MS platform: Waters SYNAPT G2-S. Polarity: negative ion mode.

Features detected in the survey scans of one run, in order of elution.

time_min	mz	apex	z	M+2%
4.84	134.866	2.5e2	-	-
4.84	738.803	2.4e2	-	-
4.84	526.852	2.1e2	-	-
4.84	196.921	1.9e2	-	-
4.84	487.224	1.7e2	-	-
4.86	728.847	4.2e2	-	-
4.86	322.904	3.8e2	-	-
4.86	340.866	3.1e2	-	-
4.86	446.868	3.1e2	-	-
4.86	770.749	2.1e2	-	-
4.86	672.853	2.0e2	-	-
4.86	268.868	2.0e2	-	-
4.86	194.941	1.8e2	-	-
4.88	212.979	5.3e2	-	-
4.88	397.858	4.6e2	-	-
4.88	252.938	3.1e2	-	-
4.88	566.808	2.9e2	-	-
4.88	410.858	2.2e2	-	-
4.88	596.807	2.2e2	-	-
4.88	439.819	1.5e2	-	-
4.90	624.843	3.6e2	-	-
4.90	608.836	2.9e2	-	-
4.90	291.883	2.4e2	-	-
4.90	390.901	1.7e2	-	-
4.90	322.864	1.4e2	-	-
4.90	404.842	1.3e2	-	-
4.91	602.825	4.4e2	-	-
4.91	254.906	3.9e2	-	-
4.91	692.830	3.1e2	-	-
4.91	230.955	2.9e2	-	-
4.91	372.903	2.8e2	-	-
4.91	370.887	2.8e2	-	-
4.91	365.888	2.1e2	-	-
4.91	117.929	2.0e2	-	-
4.91	750.792	1.8e2	-	-
4.91	286.843	1.8e2	-	-
4.91	700.776	1.6e2	-	-
4.93	354.923	2.5e2	-	-
4.93	680.795	2.1e2	-	-
4.93	292.890	2.1e2	-	-
4.93	633.792	1.8e2	-	-
4.93	712.831	1.5e2	-	-
4.95	256.236	4.9e2	-	-
4.95	416.892	4.0e2	-	-
4.95	376.874	3.0e2	-	-
4.98	426.921	6.6e2	-	-
4.98	458.872	4.4e2	-	-
4.98	344.935	3.6e2	-	-
4.98	436.875	3.1e2	-	-
4.98	324.895	3.0e2	-	-
4.98	86.987	2.9e2	-	-
4.98	596.813	2.1e2	-	-
4.98	890.773	2.0e2	-	-
4.98	408.853	1.9e2	-	-
4.98	548.832	1.9e2	-	-
4.99	434.915	7.0e2	-	-
4.99	790.814	3.8e2	-	-
4.99	322.915	3.4e2	-	-
4.99	508.834	3.0e2	-	-
4.99	150.938	3.0e2	-	-
4.99	300.912	2.5e2	-	-
4.99	716.752	2.3e2	-	-
4.99	447.907	2.3e2	-	-
4.99	384.890	1.9e2	-	-
4.99	292.894	1.8e2	-	-
4.99	542.813	1.6e2	-	-
5.01	519.870	4.2e2	-	-
5.01	557.788	3.0e2	-	-
5.01	702.784	2.8e2	-	-
5.01	543.821	2.4e2	-	-
5.01	527.179	2.3e2	-	-
5.01	670.808	2.1e2	-	-
5.01	261.847	1.7e2	-	-
5.01	630.881	1.5e2	-	-
5.03	317.951	6.4e2	-	-
5.03	262.927	5.0e2	-	-
5.03	376.904	4.1e2	-	-
5.03	497.816	3.4e2	-	-
5.03	452.878	3.2e2	-	-
5.03	118.966	2.6e2	-	-
5.03	184.950	2.4e2	-	-
5.03	358.873	2.4e2	-	-
5.03	396.891	2.1e2	-	-
5.03	478.843	1.8e2	-	-
5.03	610.812	1.8e2	-	-
5.03	210.950	1.7e2	-	-
5.03	746.773	1.7e2	-	-
5.04	435.853	3.8e2	-	-
5.04	250.964	3.3e2	-	-
5.04	342.874	2.3e2	-	-
5.04	644.812	2.2e2	-	-
5.04	488.893	2.1e2	-	-
5.04	132.868	1.9e2	-	-
5.06	434.906	2.8e2	-	-
5.06	160.976	2.4e2	-	-
5.06	164.895	1.9e2	-	-
5.06	102.949	1.5e2	-	-
5.08	218.982	4.7e2	-	-
5.08	320.924	3.5e2	-	-
5.08	646.852	3.1e2	-	-
5.08	512.877	2.7e2	-	-
5.08	136.938	2.5e2	-	-
5.08	380.919	2.2e2	-	-
5.08	418.869	1.6e2	-	-
5.10	314.907	6.3e2	-	-
5.10	602.831	4.4e2	-	-
5.10	451.883	3.8e2	-	-
5.10	716.812	3.8e2	-	-
5.10	589.899	2.8e2	-	-
5.10	148.957	2.6e2	-	-
5.10	670.843	2.4e2	-	-
5.10	385.871	2.3e2	-	-
5.10	502.892	2.1e2	-	-
5.10	491.800	2.0e2	-	-
5.10	354.893	1.8e2	-	-
5.10	245.895	1.8e2	-	-
5.10	806.781	1.7e2	-	-
5.11	300.904	5.1e2	-	-
5.11	292.986	3.6e2	-	-
5.11	796.831	3.0e2	-	-
5.11	754.796	3.0e2	-	-
5.11	468.895	2.8e2	-	-
5.11	234.871	2.7e2	-	-
5.11	492.806	2.4e2	-	-
5.11	597.776	2.3e2	-	-
5.11	349.853	1.9e2	-	-
5.11	302.899	1.8e2	-	-
5.11	241.883	1.8e2	-	-
5.11	594.855	1.7e2	-	-
5.13	317.878	3.1e2	-	-
5.13	590.900	2.1e2	-	-
5.13	196.907	2.0e2	-	-
5.13	286.969	2.0e2	-	-
5.16	676.827	3.0e2	-	-
5.16	645.801	1.6e2	-	-
5.18	738.794	3.1e2	-	-
5.18	475.835	2.8e2	-	-
5.18	718.752	2.6e2	-	-
5.18	186.874	2.4e2	-	-
5.18	329.873	2.4e2	-	-
5.18	498.823	2.4e2	-	-
5.18	252.938	2.1e2	-	-
5.18	145.930	1.9e2	-	-
5.18	760.815	1.5e2	-	-
5.19	482.852	3.6e2	-	-
5.19	529.789	3.6e2	-	-
5.19	514.856	3.5e2	-	-
5.19	320.886	2.3e2	-	-
5.19	515.895	2.1e2	-	-
5.21	368.889	5.8e2	-	-
5.21	311.934	3.0e2	-	-
5.21	530.862	2.7e2	-	-
5.21	670.817	2.6e2	-	-
5.21	556.879	2.4e2	-	-
5.21	392.850	2.3e2	-	-
5.21	158.893	1.7e2	-	-
5.23	317.948	4.5e2	-	-
5.23	151.924	3.2e2	-	-
5.23	732.791	3.0e2	-	-
5.23	462.878	1.7e2	-	-
5.24	528.853	5.9e2	-	-
5.24	216.944	3.5e2	-	-
5.24	370.886	2.7e2	-	-
5.24	297.899	2.3e2	-	-
5.24	558.886	2.0e2	-	-
5.24	608.841	1.9e2	-	-
5.24	524.845	1.6e2	-	-
5.24	234.913	1.6e2	-	-
5.26	376.880	3.3e2	-	-
5.26	390.894	2.4e2	-	-
5.26	465.845	2.1e2	-	-
5.26	528.818	1.8e2	-	-
5.28	102.971	5.3e2	-	-
5.28	686.814	4.1e2	-	-
5.28	136.936	2.6e2	-	-
5.28	504.862	2.5e2	-	-
5.28	385.189	2.2e2	-	-
5.28	86.986	2.2e2	-	-
5.28	120.938	1.8e2	-	-
5.30	254.916	5.1e2	-	-
5.30	170.944	4.4e2	-	-
5.30	566.808	3.5e2	-	-
5.30	292.891	2.9e2	-	-
5.30	146.939	2.8e2	-	-
5.30	634.797	2.6e2	-	-
5.30	329.870	2.5e2	-	-
5.30	160.976	2.1e2	-	-
5.30	746.782	1.7e2	-	-
5.30	227.884	1.6e2	-	-
5.30	362.848	1.4e2	-	-
5.31	650.864	6.9e2	-	-
5.31	206.898	3.2e2	-	-
5.31	342.869	2.9e2	-	-
5.31	806.785	2.4e2	-	-
5.31	519.867	2.4e2	-	-
5.31	678.797	2.3e2	-	-
5.31	552.866	2.2e2	-	-
5.31	564.875	1.9e2	-	-
5.31	786.736	1.8e2	-	-
5.34	466.881	5.0e2	-	-
5.34	536.882	3.3e2	-	-
5.34	276.948	3.0e2	-	-
5.34	512.877	2.8e2	-	-
5.34	576.826	2.3e2	-	-
5.34	385.871	1.9e2	-	-
5.36	196.921	2.8e2	-	-
5.36	770.771	2.4e2	-	-
5.36	583.883	2.4e2	-	-
5.36	548.835	2.3e2	-	-
5.36	616.831	2.1e2	-	-
5.36	594.849	2.0e2	-	-
5.36	399.833	2.0e2	-	-
5.36	261.845	1.8e2	-	-
5.38	244.881	3.5e2	-	-
5.38	308.890	2.7e2	-	-
5.38	748.783	2.5e2	-	-
5.38	242.873	2.5e2	-	-
5.38	452.875	2.3e2	-	-
5.38	628.845	2.2e2	-	-
5.38	812.801	1.8e2	-	-
5.39	300.902	6.5e2	-	-
5.39	279.856	3.7e2	-	-
5.39	792.855	3.3e2	-	-
5.39	670.818	3.3e2	-	-
5.39	324.894	2.8e2	-	-
5.39	390.888	2.7e2	-	-
5.39	460.875	2.4e2	-	-
5.41	434.915	5.9e2	-	-
5.41	528.860	4.0e2	-	-
5.41	341.864	2.8e2	-	-
5.41	744.811	2.2e2	-	-
5.41	572.847	2.2e2	-	-
5.41	229.873	2.0e2	-	-
5.41	880.783	1.8e2	-	-
5.43	274.881	3.4e2	-	-
5.43	410.858	3.2e2	-	-
5.43	150.938	3.0e2	-	-
5.43	350.883	2.8e2	-	-
5.43	290.885	2.7e2	-	-
5.43	612.809	2.5e2	-	-
5.43	246.936	2.1e2	-	-
5.43	392.850	2.1e2	-	-
5.43	134.960	1.8e2	-	-
5.43	650.827	1.3e2	-	-
5.44	702.784	2.5e2	-	-
5.44	244.889	2.4e2	-	-
5.44	329.874	2.3e2	-	-
5.44	459.193	2.0e2	-	-
5.46	650.868	5.0e2	-	-
5.46	496.884	3.9e2	-	-
5.46	184.950	2.4e2	-	-
5.46	318.951	2.3e2	-	-
5.46	414.867	1.9e2	-	-
5.46	352.858	1.7e2	-	-
5.48	392.884	6.6e2	-	-
5.48	596.840	3.9e2	-	-
5.48	566.809	3.7e2	-	-
5.48	234.871	3.3e2	-	-
5.48	488.892	3.3e2	-	-
5.48	252.937	3.0e2	-	-
5.48	508.841	2.6e2	-	-
5.48	194.940	2.2e2	-	-
5.48	196.906	1.8e2	-	-
5.50	602.859	4.3e2	-	-
5.50	502.890	4.0e2	-	-
5.50	728.845	3.0e2	-	-
5.50	344.876	2.8e2	-	-
5.50	686.805	2.8e2	-	-
5.50	527.180	1.8e2	-	-
5.52	303.845	3.6e2	-	-
5.52	544.822	2.9e2	-	-
5.52	320.885	2.7e2	-	-
5.52	167.919	2.4e2	-	-
5.52	120.938	2.3e2	-	-
5.52	670.849	2.2e2	-	-
5.52	365.887	1.7e2	-	-
5.54	263.051	5.4e2	-	-
5.54	254.927	3.7e2	-	-
5.54	399.025	3.4e2	-	-
5.54	156.895	3.1e2	-	-
5.54	489.800	3.0e2	-	-
5.54	111.082	2.8e2	-	-
5.54	676.788	1.7e2	-	-
5.56	237.870	3.2e2	-	-
5.56	626.870	1.7e2	-	-
5.58	314.907	6.0e2	-	-
5.58	284.267	5.9e2	-	-
5.58	466.887	5.6e2	-	-
5.58	420.905	4.2e2	-	-
5.58	376.878	3.8e2	-	-
5.58	521.911	3.1e2	-	-
5.58	475.836	3.1e2	-	-
5.58	400.864	2.6e2	-	-
5.58	796.833	2.5e2	-	-
5.59	440.853	4.1e2	-	-
5.59	271.874	3.5e2	-	-
5.59	322.889	3.1e2	-	-
5.59	181.975	2.7e2	-	-
5.59	680.797	2.6e2	-	-
5.59	236.870	2.2e2	-	-
5.59	151.924	2.0e2	-	-
5.61	232.915	6.1e2	-	-
5.61	466.853	5.5e2	-	-
5.61	284.930	4.7e2	-	-
5.61	324.897	3.4e2	-	-
5.61	498.824	3.2e2	-	-
5.61	354.924	3.1e2	-	-
5.61	576.829	1.7e2	-	-
5.63	322.910	4.6e2	-	-
5.63	228.893	3.4e2	-	-
5.63	300.900	3.4e2	-	-
5.63	496.888	2.9e2	-	-
5.63	451.883	2.8e2	-	-
5.63	250.964	2.8e2	-	-
5.63	598.848	2.4e2	-	-
5.63	136.934	2.4e2	-	-
5.63	329.871	2.2e2	-	-
5.63	790.818	1.6e2	-	-
5.63	480.838	1.5e2	-	-
5.63	233.922	1.5e2	-	-
5.64	502.903	3.9e2	-	-
5.64	436.878	2.5e2	-	-
5.64	396.891	2.5e2	-	-
5.64	534.862	2.5e2	-	-
5.64	542.817	2.5e2	-	-
5.64	602.851	2.0e2	-	-
5.66	440.887	7.0e2	-	-
5.66	446.873	2.4e2	-	-
5.66	297.902	2.1e2	-	-
5.68	372.901	3.7e2	-	-
5.68	322.896	3.0e2	-	-
5.68	858.799	2.4e2	-	-
5.68	342.902	1.7e2	-	-
5.68	525.887	1.4e2	-	-
5.71	428.900	6.1e2	-	-
5.71	178.949	4.4e2	-	-
5.71	576.865	3.0e2	-	-
5.71	544.831	2.7e2	-	-
5.71	670.810	2.6e2	-	-
5.71	528.822	2.5e2	-	-
5.71	507.807	2.5e2	-	-
5.71	248.900	2.5e2	-	-
5.71	614.815	2.5e2	-	-
5.71	536.838	2.3e2	-	-
5.71	161.894	1.8e2	-	-
5.71	447.909	1.8e2	-	-
5.71	384.887	1.8e2	-	-
5.71	524.850	1.5e2	-	-
5.72	164.896	3.0e2	-	-
5.72	452.878	2.4e2	-	-
5.74	654.837	5.6e2	-	-
5.74	210.904	2.9e2	-	-
5.74	344.876	2.1e2	-	-
5.74	488.891	2.0e2	-	-
5.74	497.821	2.0e2	-	-
5.74	410.857	2.0e2	-	-
5.74	380.920	1.9e2	-	-
5.74	299.944	1.4e2	-	-
5.76	508.870	4.4e2	-	-
5.76	342.871	4.2e2	-	-
5.76	754.814	2.2e2	-	-
5.76	246.937	1.9e2	-	-
5.78	728.845	5.0e2	-	-
5.78	460.838	2.9e2	-	-
5.78	618.831	2.8e2	-	-
5.78	716.815	2.7e2	-	-
5.78	136.937	2.1e2	-	-
5.79	308.890	4.0e2	-	-
5.79	317.879	3.1e2	-	-
5.79	146.939	3.1e2	-	-
5.79	186.939	2.6e2	-	-
5.79	286.844	2.2e2	-	-
5.79	261.848	1.9e2	-	-
5.79	386.938	1.8e2	-	-
5.79	612.804	1.8e2	-	-
5.79	320.885	1.6e2	-	-
5.79	620.852	1.6e2	-	-
5.81	664.832	3.0e2	-	-
5.81	358.935	2.9e2	-	-
5.81	332.880	2.4e2	-	-
5.81	530.865	1.5e2	-	-
5.83	442.893	6.1e2	-	-
5.83	534.874	5.3e2	-	-
5.83	256.236	4.9e2	-	-
5.83	504.863	2.8e2	-	-
5.83	196.905	2.5e2	-	-
5.83	444.890	2.4e2	-	-
5.83	290.889	2.0e2	-	-
5.84	376.904	5.1e2	-	-
5.84	550.840	4.5e2	-	-
5.84	570.892	3.4e2	-	-
5.84	604.869	3.3e2	-	-
5.84	558.886	2.7e2	-	-
5.84	320.924	2.4e2	-	-
5.84	276.948	2.2e2	-	-
5.84	120.938	2.1e2	-	-
5.84	608.800	1.7e2	-	-
5.86	176.930	4.5e2	-	-
5.86	190.928	3.4e2	-	-
5.86	420.907	3.1e2	-	-
